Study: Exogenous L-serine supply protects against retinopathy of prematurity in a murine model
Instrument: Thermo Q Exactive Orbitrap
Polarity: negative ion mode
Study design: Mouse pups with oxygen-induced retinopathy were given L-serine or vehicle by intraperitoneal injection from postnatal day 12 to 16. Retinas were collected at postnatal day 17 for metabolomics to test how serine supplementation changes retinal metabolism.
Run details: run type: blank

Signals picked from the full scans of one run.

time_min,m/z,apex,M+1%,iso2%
8.31,354.8649,6.9e3,-,-
8.31,223.7971,5.7e3,-,-
8.33,203.8331,3.6e4,-,-
8.33,205.8314,2.9e4,-,-
8.33,313.9299,1.4e4,-,-
8.33,207.0287,9.4e3,-,-
8.33,342.9969,8.4e3,-,-
8.33,187.8651,5.8e3,-,-
8.33,274.8796,5.7e3,-,-
8.35,132.8665,2.3e4,-,-
8.35,283.0302,9.9e3,-,-
8.35,88.4652,7.3e3,-,-
8.35,78.3637,7.0e3,-,-
8.38,172.9163,1.5e4,-,-
8.38,137.0262,1.5e4,-,-
8.38,134.8633,1.3e4,-,-
8.38,119.0397,1.1e4,-,-
8.38,304.9269,9.4e3,-,-
8.38,191.0184,8.5e3,-,-
8.38,76.9569,8.3e3,-,-
8.38,93.0446,6.6e3,-,-
8.38,185.8670,5.9e3,-,-
8.38,180.9902,5.9e3,-,-
8.38,69.8984,5.3e3,-,-
8.40,186.1122,1.2e4,-,-
8.40,121.0199,7.2e3,-,-
8.42,106.0597,2.9e4,-,-
8.42,267.2320,6.6e3,-,-
8.42,257.9596,5.5e3,-,-
8.44,172.9971,1.7e4,-,-
8.44,172.0697,8.5e3,-,-
8.44,154.9816,8.2e3,-,-
8.44,212.0566,6.6e3,-,-
8.47,188.0929,9.8e3,-,-
8.49,121.0281,1.7e4,-,-
8.49,148.0696,6.6e3,-,-
8.49,181.0506,6.0e3,-,-
8.51,143.0350,1.1e4,-,-
8.51,257.2387,6.3e3,-,-
8.51,226.0836,5.5e3,-,-
8.53,84.4548,8.0e3,-,-
8.53,135.9696,5.9e3,-,-
8.53,106.0034,5.9e3,-,-
8.56,183.0103,8.4e3,-,-
8.56,88.4648,6.3e3,-,-
8.56,103.9976,6.0e3,-,-
8.56,219.0874,5.9e3,-,-
8.58,203.8677,3.6e4,-,-
8.58,139.9367,3.4e4,-,-
8.58,485.1331,3.3e4,21,-
8.58,186.9320,3.2e4,-,-
8.58,215.8365,3.2e4,-,-
8.58,499.1487,2.8e4,25,-
8.58,71.0126,2.7e4,-,-
8.58,111.9362,2.7e4,-,-
8.58,513.1642,2.4e4,28,-
8.58,226.8720,2.3e4,-,-
8.58,200.9106,2.2e4,-,-
8.58,228.8701,1.7e4,-,-
8.58,224.9293,1.2e4,-,-
8.58,471.1172,1.1e4,-,-
8.58,141.9364,9.0e3,-,-
8.58,341.2054,9.0e3,-,-
8.58,138.9394,8.0e3,-,-
8.58,337.8973,7.9e3,-,-
8.58,130.0860,7.6e3,-,-
8.58,105.0181,7.6e3,-,-
8.58,78.3638,7.6e3,-,-
8.58,78.9731,6.3e3,-,-
8.58,136.9408,6.1e3,-,-
8.58,309.1520,5.6e3,-,-
8.58,290.9013,5.5e3,-,-
8.60,205.8659,3.2e4,-,-
8.60,226.8749,2.8e4,-,-
8.60,217.8347,1.6e4,-,-
8.60,313.8095,1.5e4,-,-
8.60,315.8078,9.9e3,-,-
8.60,162.9547,9.2e3,-,-
8.60,202.9061,8.2e3,-,-
8.60,207.8641,6.8e3,-,-
8.62,135.9727,7.1e3,-,-
8.65,167.0197,1.2e4,-,-
8.65,338.8945,5.4e3,-,-
8.67,121.0281,1.9e4,-,-
8.67,157.9877,6.7e3,-,-
8.67,233.8425,6.0e3,-,-
8.69,203.8331,1.4e4,-,-
8.69,168.0805,6.3e3,-,-
8.72,95.9840,5.5e3,-,-
8.76,223.7972,3.6e4,-,-
8.76,137.0342,3.4e4,-,-
8.76,134.8932,1.7e4,-,-
8.76,289.9077,1.1e4,-,-
8.76,321.0038,6.4e3,-,-
8.78,221.7995,3.8e4,-,-
8.78,252.9775,3.3e4,-,-
8.78,93.0446,1.7e4,-,-
8.78,212.9272,1.5e4,-,-
8.78,293.0276,1.3e4,-,-
8.78,268.9003,1.3e4,-,-
8.78,215.0316,7.3e3,-,-
8.78,152.9378,7.1e3,-,-
8.78,295.0246,6.1e3,-,-
8.81,92.9268,2.9e4,-,-
8.81,94.9239,2.0e4,-,-
8.81,287.9105,2.0e4,-,-
8.81,96.9685,1.9e4,-,-
8.81,220.9698,1.9e4,-,-
8.81,364.8883,1.7e4,-,-
8.81,230.9154,1.7e4,-,-
8.81,138.8588,1.6e4,-,-
8.81,319.0067,1.5e4,-,-
8.81,224.8023,1.4e4,-,-
8.81,330.9179,1.1e4,-,-
8.81,312.9072,1.1e4,-,-
8.81,251.9800,9.8e3,-,-
8.81,243.0264,9.2e3,-,-
8.81,366.8853,9.1e3,-,-
8.81,226.8001,9.0e3,-,-
8.81,222.9668,7.9e3,-,-
8.81,232.9125,6.8e3,-,-
8.81,98.9656,6.1e3,-,-
8.81,130.9560,6.0e3,-,-
8.81,175.8247,5.9e3,-,-
8.83,241.0294,2.3e4,-,-
8.83,328.9579,8.2e3,-,-
8.83,280.9367,7.4e3,-,-
8.83,173.0028,6.0e3,-,-
8.83,270.8973,6.0e3,-,-
8.83,369.1259,5.5e3,-,-
8.83,252.8974,5.4e3,-,-
8.83,69.8983,5.3e3,-,-
8.85,251.1040,7.8e3,-,-
8.85,227.7924,5.8e3,-,-
8.85,115.0387,5.4e3,-,-
8.90,204.9335,8.4e3,-,-
8.90,193.0129,7.7e3,-,-
8.90,123.0299,6.8e3,-,-
8.90,207.0875,6.1e3,-,-
8.90,192.0878,6.1e3,-,-
8.90,226.0834,5.9e3,-,-
8.90,123.0187,5.5e3,-,-
8.92,225.7946,2.3e4,-,-
8.92,216.8291,1.6e4,-,-
8.92,282.1100,6.4e3,-,-
8.92,163.9069,6.2e3,-,-
8.94,149.0456,3.6e4,-,-
8.94,106.0591,2.5e4,-,-
8.94,188.0929,9.0e3,-,-
8.94,168.0765,6.2e3,-,-
8.94,195.0663,6.1e3,-,-
8.94,176.0645,6.1e3,-,-
8.94,109.0506,6.1e3,-,-
8.94,174.0407,6.0e3,-,-
8.94,206.0671,5.5e3,-,-
8.97,76.9809,8.3e3,-,-
8.99,120.0190,3.5e4,-,-
8.99,106.0204,2.2e4,-,-
8.99,174.0772,1.7e4,-,-
8.99,172.9972,1.4e4,-,-
8.99,155.0349,1.4e4,-,-
8.99,216.9206,1.2e4,-,-
8.99,253.0834,6.6e3,-,-
8.99,185.0456,6.5e3,-,-
8.99,195.9677,6.3e3,-,-
8.99,264.0993,6.0e3,-,-
8.99,151.0692,5.9e3,-,-
8.99,122.0539,5.7e3,-,-
8.99,134.0539,5.7e3,-,-
8.99,222.0773,5.7e3,-,-
8.99,84.0272,5.6e3,-,-
9.02,203.0926,1.6e4,-,-
9.02,117.0194,1.6e4,-,-
9.02,169.0506,1.3e4,-,-
9.02,104.0241,7.5e3,-,-
9.02,212.0566,7.5e3,-,-
9.02,149.0536,7.5e3,-,-
9.02,146.0459,7.3e3,-,-
9.02,94.0399,7.3e3,-,-
9.02,141.0193,6.7e3,-,-
9.02,181.0507,6.6e3,-,-
9.02,92.0323,6.4e3,-,-
9.02,213.0769,6.3e3,-,-
9.02,134.0584,6.3e3,-,-
9.02,84.4546,5.9e3,-,-
9.02,108.0441,5.9e3,-,-
9.02,220.0828,5.8e3,-,-
9.02,137.0536,5.7e3,-,-
9.02,214.1086,5.6e3,-,-
9.02,160.0696,5.4e3,-,-
9.04,88.4655,6.2e3,-,-
9.04,220.1776,5.4e3,-,-
9.04,573.8460,5.3e3,-,-
9.06,163.0237,6.0e3,-,-
9.06,500.1510,5.5e3,-,-
9.06,176.0452,5.4e3,-,-
9.08,178.9326,5.5e3,-,-
9.11,107.0554,7.2e3,-,-
9.11,282.0834,7.0e3,-,-
9.13,106.0198,2.9e4,-,-
9.13,136.8619,1.4e4,-,-
9.16,94.9625,3.7e4,-,-
9.16,172.9151,1.9e4,-,-
9.16,115.9384,6.5e3,-,-
9.16,266.1151,5.7e3,-,-
9.16,270.8798,5.5e3,-,-
9.18,198.9899,1.4e4,-,-
9.20,121.0281,1.8e4,-,-
9.20,76.9810,1.0e4,-,-
9.20,84.4554,6.8e3,-,-
9.25,94.9956,3.1e4,-,-
9.25,106.0590,2.2e4,-,-
9.25,154.9806,9.5e3,-,-
9.25,221.8026,6.1e3,-,-
9.25,172.0505,5.7e3,-,-
9.25,170.0710,5.4e3,-,-
9.27,149.0455,2.6e4,-,-
9.27,173.0456,1.4e4,-,-
9.27,110.0235,6.2e3,-,-
9.30,188.0929,8.6e3,-,-
9.30,271.0563,7.7e3,-,-
9.30,123.0299,7.3e3,-,-
9.30,104.0242,5.9e3,-,-
9.34,107.0554,8.3e3,-,-
9.34,107.0154,7.0e3,-,-
9.34,293.1784,6.9e3,-,-
9.34,183.0300,6.7e3,-,-
9.34,180.9901,5.6e3,-,-
9.37,154.9110,1.1e4,-,-
9.37,76.9566,1.0e4,-,-
9.37,173.0456,9.5e3,-,-
9.37,197.0207,6.4e3,-,-
9.37,141.0656,6.1e3,-,-
9.39,106.0203,1.8e4,-,-
9.39,137.0707,6.3e3,-,-
9.41,95.9749,2.0e4,-,-
9.43,203.8677,1.7e4,-,-
9.43,354.8650,7.6e3,-,-
9.43,136.9900,5.9e3,-,-
9.46,337.9051,8.1e3,-,-
9.46,294.7641,7.9e3,-,-
9.50,207.8287,1.7e4,19,-
9.50,205.8659,1.6e4,-,-
9.50,136.8618,9.3e3,-,-
9.53,312.8980,1.3e4,-,-
9.53,183.0103,9.0e3,-,-
9.53,283.1364,5.4e3,-,-
9.55,94.9961,3.7e4,-,-
9.55,172.9978,1.9e4,-,-
9.55,114.9004,1.3e4,-,-
9.55,119.0391,1.2e4,-,-
9.55,154.9808,1.1e4,-,-
9.55,76.9809,1.0e4,-,-
9.55,72.9919,7.7e3,-,-
9.55,337.1834,6.5e3,-,-
9.57,299.1478,1.1e4,-,-
9.57,245.0422,7.1e3,-,-
9.60,108.0190,2.6e4,-,-
9.60,175.0614,2.4e4,-,-
9.60,149.0456,2.1e4,-,-
9.60,189.0771,1.4e4,-,-
9.60,173.0820,1.2e4,-,-
9.60,201.0769,1.2e4,-,-
9.60,154.9108,1.1e4,-,-
9.60,161.0457,1.0e4,-,-
9.60,200.0566,6.3e3,-,-
9.60,257.9596,6.1e3,-,-
9.64,179.0547,3.2e4,-,-
9.64,234.9278,6.4e3,-,-
9.66,117.0000,9.3e3,-,-
9.69,256.9601,3.3e4,-,-
9.69,216.9206,1.3e4,-,-
9.69,136.8617,6.7e3,-,-
9.71,175.0614,1.4e4,-,-
9.71,109.9904,6.1e3,-,-
9.71,296.7621,5.9e3,-,-
9.73,119.0396,1.1e4,-,-
9.73,76.9812,8.4e3,-,-
9.76,137.0231,9.9e3,-,-
9.78,262.9169,9.8e3,-,-
9.78,175.9530,7.1e3,-,-
9.78,221.8027,6.3e3,-,-
9.78,292.7662,5.9e3,-,-
9.78,115.9383,5.9e3,-,-
9.80,198.8637,2.1e4,-,-
9.80,186.9999,1.4e4,-,-
9.80,149.0456,1.1e4,-,-
9.80,189.0768,1.0e4,-,-
9.80,74.9926,9.8e3,-,-
9.80,106.0204,9.5e3,-,-
9.80,331.0708,7.6e3,-,-
9.80,77.0380,6.8e3,-,-
9.80,264.9146,6.0e3,-,-
9.83,94.9621,2.5e4,-,-
9.83,332.8830,1.1e4,-,-
9.83,180.9567,5.5e3,-,-
9.85,176.9279,2.2e4,-,-
9.85,159.0081,1.5e4,-,-
9.85,207.8287,1.5e4,-,-
9.85,173.0444,1.0e4,-,-
9.85,285.7986,5.7e3,-,-
9.85,88.4651,5.4e3,-,-
9.89,94.9627,3.5e4,-,-
9.89,118.9920,1.2e4,-,-
9.89,180.0653,1.2e4,-,-
9.89,116.0704,9.6e3,-,-
9.92,190.0926,2.7e4,-,-
9.92,157.9877,7.1e3,-,-
9.94,212.0745,5.7e3,-,-
9.96,165.0390,3.1e4,-,-
9.96,471.1174,8.6e3,-,-
9.99,94.9958,3.5e4,-,-
9.99,137.0262,1.5e4,-,-
9.99,175.0598,1.4e4,-,-
9.99,295.7690,6.6e3,-,-
9.99,316.8769,6.1e3,-,-
9.99,486.1354,5.9e3,-,-
10.01,294.8871,1.6e4,-,-
10.01,254.9056,1.5e4,-,-
10.01,122.9662,1.5e4,-,-
10.01,115.0387,1.2e4,-,-
10.01,180.9901,6.1e3,-,-
10.01,116.8984,5.4e3,-,-
10.03,172.9156,2.1e4,-,-
10.03,216.9205,1.2e4,-,-
10.05,172.0616,2.5e4,-,-
10.05,134.0710,1.4e4,-,-
10.05,228.0879,1.2e4,-,-
10.05,119.0601,1.1e4,-,-
10.05,135.0663,1.1e4,-,-
10.05,158.0710,1.0e4,-,-
10.05,78.3638,7.2e3,-,-
10.05,189.0881,7.1e3,-,-
10.05,227.1039,7.0e3,-,-
10.05,182.0455,6.8e3,-,-
10.05,255.0989,6.6e3,-,-
10.05,143.0346,6.5e3,-,-
10.05,195.9676,6.2e3,-,-
10.05,150.0295,5.9e3,-,-
10.05,215.0927,5.6e3,-,-
10.05,164.0564,5.5e3,-,-
10.08,189.0770,2.4e4,-,-
10.08,177.0769,2.4e4,-,-
10.08,146.0710,2.1e4,-,-
10.08,202.0722,2.0e4,-,-
10.08,187.0614,1.9e4,-,-
10.08,216.0879,1.9e4,-,-
10.08,106.0199,1.8e4,-,-
10.08,160.0502,1.8e4,-,-
10.08,138.0659,1.7e4,-,-
10.08,173.0820,1.7e4,-,-
10.08,116.0241,1.6e4,-,-
10.08,158.0458,1.6e4,-,-
10.08,133.0394,1.3e4,-,-
10.08,188.0565,1.2e4,-,-
10.08,135.0300,1.2e4,-,-
10.08,185.0821,1.1e4,-,-
10.08,146.0346,1.1e4,-,-
10.08,174.0771,1.1e4,-,-
10.08,154.9108,1.1e4,-,-
10.08,162.0772,1.0e4,-,-
10.08,93.0083,9.6e3,-,-
10.08,243.0989,9.6e3,-,-
10.08,252.0993,8.0e3,-,-
10.08,199.0613,7.4e3,-,-
10.08,112.0503,7.4e3,-,-
10.08,137.0456,7.2e3,-,-
10.08,218.1035,5.9e3,-,-
10.10,184.0616,1.4e4,-,-
10.10,160.0615,1.0e4,-,-
10.10,142.0397,9.6e3,-,-
10.10,112.0391,7.1e3,-,-
10.10,155.0350,6.8e3,-,-
10.10,201.0881,6.4e3,-,-
10.10,79.0289,6.2e3,-,-
10.10,140.0452,6.0e3,-,-
10.15,175.0613,2.6e4,-,-
10.15,190.0721,2.5e4,-,-
10.15,162.0659,2.4e4,-,-
10.15,198.0772,2.4e4,-,-
10.15,149.0456,2.4e4,-,-
10.15,107.0238,2.3e4,-,-
10.15,106.0591,1.7e4,-,-
10.15,200.0929,1.3e4,-,-
10.15,204.0878,1.1e4,-,-
10.15,173.0454,9.7e3,-,-
10.15,211.0726,9.4e3,-,-
10.15,199.0724,9.2e3,-,-
10.15,193.0718,8.0e3,-,-
10.15,146.0539,7.2e3,-,-
10.15,69.0082,7.0e3,-,-
10.15,84.4539,6.8e3,-,-
10.15,193.0129,6.8e3,-,-
10.15,241.0831,6.4e3,-,-
10.17,108.0190,2.8e4,-,-
10.17,121.0394,1.9e4,-,-
10.17,106.0598,1.8e4,-,-
10.17,191.0925,1.4e4,-,-
10.17,201.0770,1.4e4,-,-
10.17,165.0768,1.2e4,-,-
